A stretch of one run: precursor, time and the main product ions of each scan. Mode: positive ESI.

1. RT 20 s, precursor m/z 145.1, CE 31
[127.0 = 100; 85.1 = 91; 99.1 = 18; 103.2 = 6; 86.2 = 6; 102.0 = 6; 126.0 = 4; 98.2 = 4; 117.1 = 1; 128.1 = 1; 115.1 = 1]

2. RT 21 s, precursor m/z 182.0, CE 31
[134.2 = 100; 133.2 = 45; 135.1 = 39; 164.0 = 32; 163.2 = 14; 136.1 = 7; 105.1 = 6; 154.1 = 5; 165.1 = 4; 162.0 = 3; 153.1 = 3; 140.1 = 2; 161.1 = 2; 123.1 = 2; 138.1 = 2; 139.2 = 1; 121.2 = 1; 137.2 = 1; 125.1 = 1]

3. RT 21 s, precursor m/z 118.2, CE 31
[72.1 = 100; 100.1 = 33; 101.0 = 15; 118.2 = 11; 90.1 = 9; 75.1 = 8; 76.1 = 5; 59.2 = 5; 71.2 = 5; 58.2 = 4; 99.2 = 3; 73.1 = 3; 91.1 = 3; 74.1 = 2; 60.2 = 2; 86.3 = 2; 70.1 = 2; 85.2 = 2; 89.1 = 1; 56.1 = 1]

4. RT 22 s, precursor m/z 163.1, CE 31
[107.1 = 100; 145.9 = 29; 89.1 = 28; 145.1 = 20; 132.0 = 17; 117.1 = 13; 134.0 = 11; 119.0 = 10; 101.0 = 8; 118.0 = 6; 121.2 = 6; 135.1 = 5; 144.1 = 5; 105.0 = 5; 147.2 = 5; 131.1 = 4; 135.9 = 4; 127.2 = 2; 148.9 = 1; 103.2 = 1; 133.2 = 1; 130.0 = 1; 116.1 = 1; 73.1 = 1; 150.1 = 1]

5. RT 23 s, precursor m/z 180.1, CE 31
[163.1 = 100; 134.2 = 59; 133.1 = 53; 162.0 = 46; 161.1 = 19; 151.0 = 19; 135.1 = 18; 152.2 = 18; 132.3 = 7; 146.9 = 5; 123.1 = 4; 148.0 = 4; 137.0 = 4; 105.1 = 3; 145.0 = 3; 149.9 = 3; 120.1 = 3; 138.2 = 3; 149.0 = 3; 144.1 = 2; 121.1 = 2; 165.1 = 2; 153.1 = 2; 164.1 = 2; 109.2 = 2; 95.1 = 2; 107.2 = 2; 180.2 = 1; 139.2 = 1; 119.1 = 1; 136.2 = 1; 117.2 = 1; 146.1 = 1; 110.3 = 1; 124.1 = 1]

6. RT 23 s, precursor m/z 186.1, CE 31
[170.1 = 100; 169.0 = 88; 167.1 = 50; 168.3 = 35; 110.2 = 22; 123.2 = 21; 142.9 = 16; 120.0 = 12; 151.0 = 12; 95.2 = 10; 157.2 = 10; 139.1 = 9; 104.2 = 9; 77.1 = 6; 140.1 = 6; 158.2 = 5; 111.2 = 5; 153.1 = 5; 149.2 = 4; 138.3 = 3; 126.2 = 3; 125.3 = 2; 109.2 = 2; 141.3 = 2; 156.5 = 2; 97.2 = 2; 100.1 = 2; 144.1 = 1; 121.2 = 1; 154.1 = 1; 146.1 = 1; 74.1 = 1]

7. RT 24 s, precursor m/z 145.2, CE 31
[127.0 = 100; 85.1 = 89; 99.1 = 17; 102.0 = 6; 103.1 = 6; 86.1 = 6; 98.2 = 3; 117.1 = 2]

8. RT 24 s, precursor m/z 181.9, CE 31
[134.1 = 100; 164.0 = 46; 133.1 = 45; 135.1 = 43; 163.2 = 15; 136.2 = 6; 154.1 = 5; 165.0 = 4; 162.0 = 3; 105.1 = 3; 138.2 = 3; 153.0 = 3; 140.1 = 2; 161.1 = 2; 123.1 = 2; 139.2 = 2; 121.2 = 1; 149.1 = 1; 125.1 = 1]

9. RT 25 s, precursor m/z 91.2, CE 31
[73.1 = 100; 62.1 = 2]

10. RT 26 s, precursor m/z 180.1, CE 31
[163.1 = 100; 162.1 = 66; 134.2 = 55; 133.1 = 54; 161.3 = 21; 152.2 = 19; 135.1 = 18; 151.0 = 16; 105.2 = 5; 132.1 = 5; 147.0 = 4; 137.1 = 4; 150.0 = 4; 123.1 = 3; 148.0 = 3; 145.1 = 3; 138.2 = 3; 149.0 = 3; 165.2 = 2; 121.2 = 2; 153.2 = 2; 139.1 = 2; 180.1 = 2; 144.2 = 2; 119.1 = 2; 120.1 = 2; 109.2 = 2; 164.0 = 1; 160.2 = 1; 124.2 = 1; 146.0 = 1]

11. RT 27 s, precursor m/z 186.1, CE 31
[170.0 = 100; 169.0 = 72; 167.1 = 51; 168.3 = 29; 110.1 = 21; 123.1 = 18; 142.9 = 18; 151.0 = 13; 120.0 = 13; 157.2 = 12; 139.2 = 10; 95.1 = 10; 104.1 = 9; 77.1 = 7; 149.2 = 5; 158.2 = 3; 140.1 = 3; 138.0 = 3; 111.1 = 3; 125.1 = 3; 141.2 = 2; 126.1 = 2; 97.2 = 2; 109.3 = 2; 129.1 = 2; 75.2 = 2; 153.1 = 2; 107.1 = 2; 127.2 = 1; 100.2 = 1; 82.9 = 1]

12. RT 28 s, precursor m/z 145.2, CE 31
[127.0 = 100; 85.2 = 88; 99.1 = 16; 102.1 = 7; 103.2 = 6; 86.2 = 5; 98.1 = 3; 117.1 = 2; 128.1 = 2; 115.2 = 1; 118.1 = 1; 109.2 = 1; 71.2 = 1]

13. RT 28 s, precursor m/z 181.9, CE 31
[134.2 = 100; 163.9 = 48; 133.1 = 44; 135.2 = 40; 163.2 = 16; 136.1 = 6; 154.2 = 5; 162.1 = 4; 105.2 = 3; 165.1 = 3; 140.2 = 3; 139.1 = 3; 153.2 = 3; 123.2 = 2; 121.1 = 2; 137.2 = 2; 161.0 = 1; 149.2 = 1; 138.3 = 1]

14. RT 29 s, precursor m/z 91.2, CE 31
[73.1 = 100; 91.1 = 2; 75.2 = 1]

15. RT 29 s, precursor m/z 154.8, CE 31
[136.0 = 100; 137.1 = 84; 109.2 = 40; 93.2 = 23; 95.2 = 13; 110.1 = 12; 122.1 = 11; 127.1 = 7; 126.1 = 6; 108.1 = 6; 145.6 = 6; 113.2 = 6; 111.2 = 6; 138.2 = 5; 99.1 = 4; 97.2 = 4; 85.2 = 4; 119.1 = 4; 81.2 = 3; 112.2 = 2; 96.2 = 2; 123.0 = 2; 71.2 = 2; 121.0 = 2; 94.2 = 2; 117.2 = 1; 125.2 = 1; 57.2 = 1; 98.0 = 1]

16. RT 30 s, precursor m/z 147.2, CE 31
[129.1 = 100; 72.2 = 49; 75.1 = 25; 112.2 = 11; 130.2 = 10; 58.2 = 3; 73.1 = 3; 113.2 = 1; 76.1 = 1]

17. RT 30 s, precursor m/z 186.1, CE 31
[170.0 = 100; 169.0 = 55; 167.1 = 50; 110.1 = 24; 168.3 = 23; 143.1 = 16; 123.2 = 13; 139.2 = 11; 120.0 = 11; 104.1 = 10; 157.1 = 10; 95.1 = 10; 151.2 = 7; 131.1 = 7; 77.1 = 7; 142.5 = 4; 158.1 = 4; 111.2 = 4; 140.1 = 4; 149.2 = 4; 141.1 = 4; 125.2 = 2; 126.2 = 2; 100.2 = 2; 153.2 = 2; 97.2 = 2; 150.4 = 2; 107.2 = 2; 138.2 = 2; 129.1 = 2; 127.2 = 1; 75.2 = 1; 144.1 = 1; 177.2 = 1; 154.1 = 1; 85.1 = 1]

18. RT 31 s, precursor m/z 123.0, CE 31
[81.2 = 100; 95.1 = 44; 79.1 = 40; 57.2 = 15; 67.2 = 12; 94.1 = 10; 105.2 = 10; 123.1 = 8; 114.7 = 7; 113.4 = 5; 104.5 = 3; 92.2 = 3; 107.3 = 2; 112.2 = 2; 60.9 = 2; 77.1 = 1; 96.2 = 1]

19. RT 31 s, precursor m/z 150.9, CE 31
[133.0 = 100; 107.1 = 16; 132.1 = 7; 123.2 = 7; 109.2 = 4; 126.6 = 2; 93.2 = 2; 150.8 = 1; 122.2 = 1]

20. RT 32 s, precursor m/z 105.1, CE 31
[87.1 = 100]

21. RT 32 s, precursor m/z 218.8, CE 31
[200.9 = 100; 218.8 = 5]

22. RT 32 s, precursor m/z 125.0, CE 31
[115.1 = 100; 81.1 = 31; 85.0 = 24; 115.7 = 21; 107.1 = 19; 82.2 = 17; 97.1 = 16; 96.4 = 16; 98.1 = 14; 79.9 = 11; 95.3 = 10; 108.1 = 9; 102.0 = 7; 103.2 = 6; 110.1 = 6; 113.1 = 4; 83.2 = 3; 109.2 = 2; 117.1 = 2; 111.2 = 2; 125.1 = 2; 69.0 = 1; 57.3 = 1]

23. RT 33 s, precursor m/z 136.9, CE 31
[118.0 = 100; 119.0 = 29; 108.1 = 15; 109.1 = 11; 95.2 = 11; 81.2 = 7; 117.1 = 6; 93.1 = 6; 127.9 = 4; 91.0 = 3; 107.1 = 3; 116.1 = 2; 90.1 = 2; 137.3 = 2; 121.2 = 1; 110.1 = 1; 104.1 = 1; 100.2 = 1; 67.2 = 1; 70.2 = 1]

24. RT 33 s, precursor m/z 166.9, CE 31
[149.0 = 100; 139.1 = 42; 121.1 = 34; 120.1 = 29; 123.2 = 29; 148.1 = 25; 136.7 = 22; 157.6 = 15; 158.3 = 13; 138.1 = 12; 125.2 = 11; 107.1 = 9; 124.1 = 9; 122.1 = 7; 135.0 = 6; 81.2 = 5; 105.0 = 5; 112.1 = 4; 111.1 = 4; 60.1 = 4; 167.1 = 3; 109.2 = 3; 119.5 = 3; 131.1 = 3; 95.2 = 3; 150.1 = 3; 70.2 = 3; 140.2 = 3; 143.9 = 3; 145.2 = 2; 141.2 = 2; 129.1 = 2; 151.2 = 2; 134.1 = 1; 152.1 = 1; 93.2 = 1]

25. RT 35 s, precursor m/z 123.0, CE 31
[81.2 = 100; 67.3 = 35; 123.0 = 33; 95.2 = 17; 79.1 = 15; 57.2 = 13; 94.1 = 8; 105.1 = 8; 104.0 = 5; 100.2 = 4; 112.3 = 3; 105.9 = 2; 79.8 = 2; 55.2 = 1]

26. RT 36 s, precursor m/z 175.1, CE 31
[158.1 = 100; 157.1 = 81; 60.1 = 50; 116.2 = 49; 130.1 = 41; 112.1 = 6; 70.2 = 5; 114.2 = 3; 140.2 = 3; 72.2 = 3; 115.1 = 2; 159.1 = 1]

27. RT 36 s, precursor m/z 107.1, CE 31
[89.2 = 100; 107.0 = 37; 88.4 = 23; 79.2 = 7; 59.9 = 5; 57.1 = 3]

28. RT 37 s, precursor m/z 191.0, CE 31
[123.0 = 100]

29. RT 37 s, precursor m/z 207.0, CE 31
[122.9 = 100]

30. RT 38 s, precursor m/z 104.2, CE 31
[60.2 = 100; 104.2 = 45; 58.1 = 4; 61.3 = 4]

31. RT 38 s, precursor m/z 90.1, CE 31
[72.0 = 100; 62.2 = 2; 90.1 = 1]

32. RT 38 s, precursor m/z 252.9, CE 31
[234.1 = 100; 235.2 = 13; 90.2 = 6; 126.1 = 5; 128.1 = 3; 127.1 = 2; 130.2 = 2; 163.1 = 1; 201.7 = 1]

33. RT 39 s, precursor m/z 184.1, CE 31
[86.1 = 100; 125.0 = 29; 60.1 = 13; 87.2 = 4; 166.1 = 3; 71.2 = 2; 184.1 = 1; 104.2 = 1]

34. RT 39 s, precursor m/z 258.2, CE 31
[104.2 = 100; 105.2 = 2]

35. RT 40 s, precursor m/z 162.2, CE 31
[103.1 = 100; 60.1 = 95; 102.1 = 28; 85.1 = 8; 104.0 = 4; 61.2 = 2; 162.2 = 2]

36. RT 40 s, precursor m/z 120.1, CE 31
[102.1 = 100; 74.1 = 99; 75.2 = 1]

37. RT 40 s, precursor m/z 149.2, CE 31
[130.1 = 100; 102.1 = 13; 131.1 = 10; 103.2 = 2]

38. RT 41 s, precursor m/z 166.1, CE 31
[75.1 = 100; 149.1 = 80; 74.1 = 36; 147.9 = 7; 131.0 = 7; 56.1 = 6; 102.1 = 4; 119.9 = 4; 100.1 = 2]

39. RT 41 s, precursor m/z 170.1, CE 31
[78.1 = 100; 152.1 = 77; 74.1 = 33; 151.0 = 8; 134.1 = 6; 153.0 = 6; 56.1 = 5; 72.2 = 4; 79.1 = 4; 102.1 = 3; 123.0 = 3; 141.2 = 1; 75.1 = 1; 124.2 = 1; 100.1 = 1]

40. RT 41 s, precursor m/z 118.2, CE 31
[60.1 = 100; 59.0 = 39; 118.2 = 21; 72.2 = 5; 100.1 = 4; 61.2 = 2]

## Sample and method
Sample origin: Rattus norvegicus
Instrument: Thermo Q Exactive Orbitrap
Study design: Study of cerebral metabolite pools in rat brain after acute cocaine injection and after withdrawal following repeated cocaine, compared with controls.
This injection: method: positive mode, reversed phase C18-PFP; material: brain tissue; chromatography: Reversed phase; ACE Excel 2 C18-PFP (100 x 2.1mm, 2um)
Data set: Cocaine administration and withdrawal
